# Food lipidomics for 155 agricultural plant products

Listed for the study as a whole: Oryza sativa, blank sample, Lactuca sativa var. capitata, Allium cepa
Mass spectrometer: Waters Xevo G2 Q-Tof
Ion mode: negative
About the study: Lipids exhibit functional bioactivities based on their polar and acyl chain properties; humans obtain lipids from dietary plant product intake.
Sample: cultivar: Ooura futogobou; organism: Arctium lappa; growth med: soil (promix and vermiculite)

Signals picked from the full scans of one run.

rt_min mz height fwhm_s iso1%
0.09 178.8419 1.2e3 11 -
0.11 210.9480 7.0e2 3 -
0.16 180.9250 7.0e2 2 -
0.18 176.8450 6.7e2 10 -
0.22 176.8462 7.1e2 1 -
0.23 146.9665 1.2e3 2 -
0.23 162.9415 1.0e3 6 -
0.25 341.1097 2.5e3 5 -
0.26 579.2095 9.3e2 3 -
0.26 112.9881 6.2e3 5 -
0.29 173.0096 3.0e4 5 7
0.29 142.9992 1.4e4 5 -
0.29 347.0260 5.4e3 3 -
0.29 129.0201 2.8e3 6 -
0.29 175.0243 2.4e3 5 -
0.29 219.0515 2.1e3 5 -
0.29 431.1933 1.7e3 6 -
0.29 145.0141 1.5e3 6 -
0.29 115.0029 1.3e3 6 -
0.29 111.0085 1.1e3 6 -
0.31 319.1554 1.2e3 8 -
0.31 309.1321 7.1e2 7 -
0.34 393.1563 2.9e4 7 21
0.34 347.1510 2.8e3 8 17
0.34 117.0181 2.4e3 6 -
0.34 101.0254 1.5e3 8 -
0.34 407.1710 1.5e3 5 -
0.34 133.0657 1.4e3 5 -
0.34 521.1688 1.3e3 5 -
0.35 221.0463 1.0e4 5 11
0.35 177.0555 7.6e3 6 -
0.35 327.2186 2.3e3 3 -
0.35 178.8432 1.8e3 4 -
0.35 353.0884 1.8e3 6 -
0.35 287.1500 1.4e3 6 -
0.35 176.8445 1.1e3 13 -
0.37 383.1271 2.7e3 5 -
0.37 191.0576 1.7e3 8 -
0.37 385.1231 9.8e2 3 -
0.37 180.8425 7.8e2 7 -
